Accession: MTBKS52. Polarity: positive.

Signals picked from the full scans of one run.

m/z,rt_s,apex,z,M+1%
114.016,909,4.0e1,-,-
514.515,909,3.0e1,-,-
482.481,909,7.2e1,-,-
712.655,909,1.8e1,-,-
509.482,910,3.8e1,-,-
444.445,910,1.6e1,-,-
101.011,910,3.1e1,-,-
687.626,910,1.8e1,-,-
520.488,911,8.2e1,-,-
568.572,911,7.4e1,-,-
146.982,911,4.3e1,-,-
547.518,911,3.7e1,-,-
640.644,911,3.4e1,-,-
507.468,911,2.9e1,-,-
665.640,911,2.6e1,-,-
622.629,911,8.6e1,-,-
549.508,911,5.0e1,-,-
166.000,911,2.3e1,-,-
574.533,912,8.1e1,-,-
616.594,912,6.2e1,-,-
634.627,912,7.9e1,-,-
648.641,912,7.2e1,-,-
577.548,912,4.5e1,-,-
585.543,912,2.5e1,-,-
551.539,913,8.0e1,-,-
572.509,913,6.1e1,-,-
183.968,913,3.3e1,-,-
115.969,913,2.5e1,-,-
100.014,913,6.9e1,-,-
525.527,913,5.4e1,-,-
142.994,913,4.6e1,-,-
647.637,913,3.6e1,-,-
589.604,913,2.7e1,-,-
691.693,913,1.9e1,-,-
726.672,913,1.6e1,-,-
471.489,913,1.2e1,-,-
523.502,914,5.7e1,-,-
609.617,914,4.6e1,-,-
224.986,914,3.8e1,-,-
110.524,914,2.4e1,-,-
539.542,914,5.2e1,-,-
114.021,914,3.7e1,-,-
110.518,915,2.5e1,-,-
113.517,915,1.8e1,-,-
369.300,916,4.0e1,-,-
717.675,916,1.6e1,-,-
662.651,917,6.6e1,-,-
616.568,917,5.8e1,-,-
506.472,917,7.3e1,-,-
607.624,917,5.6e1,-,-
224.994,917,4.9e1,-,-
427.302,917,4.6e1,-,-
553.561,918,6.2e1,-,-
630.589,918,5.2e1,-,-
871.486,918,2.2e1,-,-
482.468,918,6.5e1,-,-
527.533,918,5.2e1,-,-
165.985,918,2.1e1,-,-
140.999,919,9.3e1,-,-
532.498,919,7.9e1,-,-
111.279,919,2.4e1,-,-
573.478,919,2.3e1,-,-
523.519,919,6.8e1,-,-
577.512,919,4.5e1,-,-
514.529,919,4.2e1,-,-
138.983,919,2.0e1,-,-
734.680,919,1.3e1,-,-
101.012,920,3.6e1,-,-
511.506,920,5.1e1,-,-
698.635,920,2.5e1,-,-
354.923,920,2.2e1,-,-
663.690,921,3.4e1,-,-
671.593,921,1.6e1,-,-
523.504,921,6.4e1,-,-
568.577,922,8.8e1,-,-
646.639,922,8.4e1,-,-
553.552,922,6.7e1,-,-
146.986,922,4.6e1,-,-
569.574,922,4.6e1,-,-
662.658,923,8.8e1,-,-
633.614,923,5.3e1,-,-
635.625,923,4.7e1,-,-
369.321,923,2.2e1,-,-
706.683,923,2.9e1,-,-
659.634,924,3.2e1,-,-
716.750,924,2.1e1,-,-
636.631,924,9.1e1,-,-
487.364,924,2.7e1,-,-
687.693,925,2.2e1,-,-
535.507,925,5.2e1,-,-
544.551,925,2.6e1,-,-
532.488,926,8.2e1,-,-
630.608,926,7.7e1,-,-
506.475,926,7.4e1,-,-
527.524,926,3.7e1,-,-
653.732,926,2.7e1,-,-
115.966,926,1.8e1,-,-
611.698,926,1.8e1,-,-
712.658,927,3.5e1,-,-
505.452,927,2.4e1,-,-
111.280,927,1.7e1,-,-
512.513,927,8.8e1,-,-
158.982,927,2.4e1,-,-
675.689,928,3.5e1,-,-
530.460,928,3.6e1,-,-
623.626,929,6.0e1,-,-
555.577,929,5.6e1,-,-
497.481,930,3.8e1,-,-
154.987,930,3.3e1,-,-
699.644,930,2.3e1,-,-
567.556,930,8.1e1,-,-
286.896,930,2.0e1,-,-
551.542,931,8.8e1,-,-
605.581,931,6.1e1,-,-
691.670,931,3.6e1,-,-
591.585,932,7.0e1,-,-
146.982,932,5.1e1,-,-
637.645,933,5.2e1,-,-
511.503,933,4.9e1,-,-
681.718,933,1.9e1,-,-
539.542,933,8.2e1,-,-
714.680,933,2.8e1,-,-
188.980,933,2.7e1,-,-
549.516,934,8.4e1,-,-
565.547,934,7.3e1,-,-
738.710,934,1.5e1,-,-
674.647,934,6.7e1,-,-
687.636,934,2.5e1,-,-
678.685,935,5.4e1,-,-
521.492,935,4.6e1,-,-
158.970,935,4.0e1,-,-
667.676,935,3.0e1,-,-
113.519,935,2.0e1,-,-
140.996,935,8.4e1,-,-
537.526,935,8.0e1,-,-
649.640,935,5.6e1,-,-
100.015,935,5.0e1,-,-
443.333,936,2.5e1,-,-
110.523,936,1.8e1,-,-
467.443,936,1.7e1,-,-
557.567,937,2.5e1,-,-
642.604,937,7.4e1,-,-
600.557,938,8.9e1,-,-
591.565,938,8.7e1,-,-
742.716,938,3.4e1,-,-
546.506,938,9.1e1,-,-
583.605,939,5.1e1,-,-
101.511,939,2.8e1,-,-
458.472,939,2.1e1,-,-
112.521,940,7.6e1,-,-
686.667,940,6.6e1,-,-
480.461,940,5.2e1,-,-
470.463,940,4.0e1,-,-
658.622,941,6.4e1,-,-
675.668,941,4.9e1,-,-
667.689,941,3.9e1,-,-
102.079,941,2.2e1,-,-
144.984,941,8.9e1,-,-
541.554,941,6.4e1,-,-
617.561,941,5.7e1,-,-
677.660,941,4.4e1,-,-
654.672,941,4.3e1,-,-
698.661,941,3.6e1,-,-
143.007,941,2.0e1,-,-
682.639,942,4.8e1,-,-
595.599,943,8.0e1,-,-
146.987,943,5.2e1,-,-
757.577,943,2.2e1,-,-
593.582,944,9.2e1,-,-
644.598,944,7.5e1,-,-
598.501,944,3.6e1,-,-
563.540,944,8.2e1,-,-
537.526,944,7.4e1,-,-
572.520,944,6.8e1,-,-
631.604,944,5.6e1,-,-
546.507,945,8.5e1,-,-
649.635,945,5.8e1,-,-
641.655,945,3.4e1,-,-
456.453,945,2.2e1,-,-
630.665,945,3.8e1,-,-
466.427,946,2.4e1,-,-
603.580,946,7.3e1,-,-
702.679,946,5.5e1,-,-
613.539,947,2.8e1,-,-
145.955,947,4.2e1,-,-
470.479,948,4.4e1,-,-
689.763,948,1.7e1,-,-
623.612,948,8.8e1,-,-
683.614,948,2.1e1,-,-
223.994,949,8.9e1,-,-
605.583,949,8.3e1,-,-
113.018,949,6.4e1,-,-
521.502,949,5.6e1,-,-
718.696,949,3.7e1,-,-
395.199,949,3.6e1,-,-
664.667,950,9.1e1,1,62
600.550,950,8.8e1,-,-
698.663,950,4.3e1,-,-
703.678,950,3.2e1,-,-
143.963,950,7.7e1,-,-
